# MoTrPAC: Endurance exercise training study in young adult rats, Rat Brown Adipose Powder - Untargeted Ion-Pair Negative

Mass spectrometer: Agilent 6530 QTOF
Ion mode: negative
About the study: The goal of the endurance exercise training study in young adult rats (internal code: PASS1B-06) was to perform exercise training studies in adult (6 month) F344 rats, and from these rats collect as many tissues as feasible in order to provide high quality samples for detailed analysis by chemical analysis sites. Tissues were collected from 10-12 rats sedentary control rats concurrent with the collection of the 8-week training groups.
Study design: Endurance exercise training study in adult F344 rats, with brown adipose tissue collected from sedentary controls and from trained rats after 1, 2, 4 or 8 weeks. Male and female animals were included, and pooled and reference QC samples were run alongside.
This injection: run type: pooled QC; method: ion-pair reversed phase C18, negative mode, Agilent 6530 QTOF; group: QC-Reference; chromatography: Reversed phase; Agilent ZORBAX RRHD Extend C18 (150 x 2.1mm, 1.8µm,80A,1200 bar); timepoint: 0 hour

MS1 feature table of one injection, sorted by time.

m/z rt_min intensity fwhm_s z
174.089 1.29 5.8e3 6 -
1012.238 1.29 5.2e3 4 -
286.061 1.29 4.3e3 6 -
108.013 1.29 4.2e3 8 -
131.083 1.29 2.9e3 6 -
769.279 1.29 2.8e3 4 -
113.025 1.29 2.7e3 8 -
364.093 1.29 2.5e3 8 -
101.025 1.29 2.4e3 12 -
288.075 1.29 2.2e3 5 -
431.193 1.29 2.0e3 6 -
298.115 1.33 5.9e3 7 -
71.015 1.33 2.7e3 7 -
119.036 1.33 2.4e3 17 -
327.129 1.33 1.9e3 9 -
157.037 1.34 6.0e3 4 -
466.124 1.34 5.6e3 9 -
294.120 1.34 5.1e3 6 -
790.230 1.34 1.9e3 4 -
480.177 1.34 1.7e3 4 -
189.089 1.34 1.7e3 7 -
665.215 1.36 5.4e3 5 -
487.178 1.36 1.9e3 5 -
401.131 1.38 3.1e3 4 -
503.163 1.38 1.9e3 6 -
747.267 1.38 1.8e3 5 -
563.182 1.38 1.7e3 5 -
353.096 1.38 1.7e3 4 -
121.088 1.41 7.6e3 7 -
214.181 1.41 4.3e3 5 -
647.160 1.41 3.7e3 4 -
320.075 1.41 3.4e3 6 -
669.144 1.41 3.0e3 14 -
689.209 1.41 2.9e3 7 -
425.145 1.41 2.9e3 8 -
232.012 1.41 2.5e3 12 -
103.040 1.41 2.3e3 5 -
832.144 1.41 2.3e3 4 -
788.180 1.41 1.9e3 14 -
852.211 1.41 1.8e3 6 -
173.010 1.43 6.2e3 8 -
464.098 1.43 5.3e3 5 -
359.157 1.43 4.3e3 5 -
406.149 1.43 3.8e3 4 -
349.092 1.43 3.8e3 9 -
506.144 1.43 3.6e3 5 -
243.062 1.43 3.5e3 9 -
281.031 1.43 3.5e3 4 -
112.988 1.43 3.5e3 9 -
260.149 1.43 3.1e3 8 -
605.119 1.43 3.1e3 4 -
99.009 1.43 2.9e3 7 -
431.095 1.43 2.9e3 9 -
314.027 1.43 2.7e3 14 -
142.999 1.43 2.6e3 13 -
304.154 1.43 2.2e3 6 -
313.010 1.43 2.1e3 11 -
111.009 1.43 2.1e3 4 -
488.151 1.43 1.9e3 6 -
452.072 1.43 1.9e3 7 -
575.121 1.43 1.7e3 10 -
645.200 1.43 1.7e3 5 -
331.119 1.44 5.2e3 7 -
413.122 1.44 4.6e3 7 1
292.033 1.44 3.5e3 11 -
418.137 1.44 3.1e3 9 -
129.019 1.44 3.1e3 7 -
412.117 1.44 3.1e3 8 -
284.089 1.44 2.9e3 8 -
336.135 1.44 2.5e3 6 -
388.177 1.44 2.4e3 6 -
494.121 1.44 2.4e3 9 -
649.082 1.44 2.3e3 5 -
419.139 1.44 2.1e3 8 -
611.144 1.44 2.0e3 12 1
436.058 1.44 1.9e3 7 -
299.996 1.44 1.9e3 10 -
437.064 1.44 1.9e3 11 -
395.013 1.44 1.8e3 11 -
430.088 1.44 1.8e3 7 -
393.193 1.44 1.7e3 5 -
61.989 1.46 4.4e3 11 -
361.077 1.46 3.9e3 10 -
355.059 1.46 3.4e3 9 -
226.083 1.46 3.2e3 5 -
343.162 1.46 2.8e3 4 -
377.041 1.46 2.7e3 11 -
513.097 1.46 2.4e3 8 -
362.080 1.46 2.4e3 10 -
337.136 1.46 2.3e3 6 -
470.178 1.46 2.2e3 6 -
516.100 1.46 2.0e3 7 -
289.071 1.46 1.7e3 8 -
356.064 1.48 5.8e3 9 1
495.125 1.48 2.5e3 8 -
132.924 1.48 2.5e3 13 -
201.048 1.48 2.4e3 7 -
301.152 1.48 2.3e3 8 -
376.033 1.48 1.9e3 10 -
500.140 1.48 1.7e3 8 -
298.000 1.48 1.7e3 7 -
595.099 1.48 1.7e3 8 -
456.039 1.49 3.1e3 11 -
450.022 1.49 2.0e3 13 -
324.082 1.49 2.0e3 17 -
383.059 1.51 2.1e3 10 -
477.016 1.51 1.7e3 12 -
438.068 1.53 3.1e3 10 -
538.042 1.53 1.9e3 10 -
541.049 1.53 1.9e3 10 -
458.038 1.53 1.7e3 13 -
381.008 1.54 3.0e3 11 -
459.045 1.54 2.2e3 11 -
627.097 1.59 3.2e3 10 -
413.940 1.59 1.8e3 10 -
649.078 1.59 1.8e3 6 -
790.097 1.59 1.7e3 8 -
222.014 1.61 6.0e3 15 -
281.031 1.61 4.6e3 10 -
768.117 1.61 2.3e3 7 -
405.080 1.61 2.1e3 8 -
421.955 1.61 1.7e3 8 -
466.012 1.63 3.3e3 6 1
255.953 1.63 2.3e3 15 -
383.097 1.63 2.0e3 8 -
385.015 1.63 1.9e3 13 -
909.135 1.63 1.7e3 5 -
629.012 1.63 1.7e3 9 -
400.980 1.64 4.9e3 36 -
337.955 1.64 3.6e3 12 -
298.001 1.64 3.3e3 17 -
444.031 1.64 3.1e3 9 -
495.944 1.64 2.7e3 11 -
422.965 1.64 2.6e3 8 -
339.949 1.64 2.1e3 11 -
498.947 1.64 2.0e3 5 1
623.000 1.64 1.7e3 7 -
607.030 1.64 1.6e3 11 -
378.999 1.66 2.7e3 11 -
318.979 1.66 2.3e3 14 -
194.906 1.66 2.0e3 6 -
461.000 1.66 1.7e3 9 -
319.983 1.68 7.4e3 11 1
483.987 1.68 3.9e3 28 -
326.001 1.68 3.8e3 24 -
419.958 1.68 2.4e3 13 -
395.971 1.68 2.2e3 12 -
501.962 1.68 1.9e3 33 -
577.947 1.68 1.9e3 16 -
401.986 1.69 5.7e3 12 -
477.972 1.69 2.9e3 10 -
243.081 1.69 1.8e3 13 -
269.011 1.71 2.1e3 12 -
195.998 1.74 2.3e3 6 -
193.023 1.74 2.0e3 10 -
390.969 1.74 1.8e3 9 -
481.992 1.76 3.6e3 13 -
512.023 1.76 2.1e3 12 -
583.963 1.76 1.7e3 24 -
235.063 1.76 1.7e3 5 -
324.006 1.78 4.3e3 9 -
311.047 1.78 3.5e3 9 -
206.010 1.78 2.0e3 26 -
653.023 1.78 1.9e3 7 -
572.015 1.78 1.9e3 10 -
116.972 1.78 1.9e3 13 -
415.032 1.78 1.7e3 9 -
488.012 1.79 4.9e3 11 -
233.022 1.79 4.4e3 9 -
328.108 1.79 4.2e3 9 -
263.985 1.79 2.8e3 9 -
573.019 1.79 2.5e3 6 -
652.014 1.79 2.0e3 9 -
368.925 1.79 1.9e3 17 -
210.925 1.79 1.9e3 6 -
588.003 1.79 1.8e3 10 -
634.040 1.79 1.7e3 10 -
579.038 1.79 1.7e3 8 -
295.040 1.79 1.7e3 6 -
483.082 1.79 1.7e3 6 -
319.077 1.81 6.3e3 7 1
395.062 1.81 5.3e3 7 -
406.009 1.81 5.3e3 9 -
477.065 1.81 4.8e3 8 1
563.997 1.81 4.1e3 9 1
394.053 1.81 3.9e3 8 -
559.069 1.81 3.8e3 8 -
312.050 1.81 3.4e3 8 -
476.058 1.81 3.2e3 9 -
495.037 1.81 2.6e3 8 -
628.029 1.81 2.5e3 11 -
728.004 1.81 2.4e3 7 -
506.004 1.81 2.3e3 11 -
119.947 1.81 2.3e3 13 -
577.041 1.81 2.1e3 6 -
641.074 1.81 2.1e3 6 -
286.104 1.81 2.0e3 7 -
401.080 1.81 2.0e3 6 -
605.983 1.81 1.9e3 10 -
721.985 1.81 1.8e3 5 -
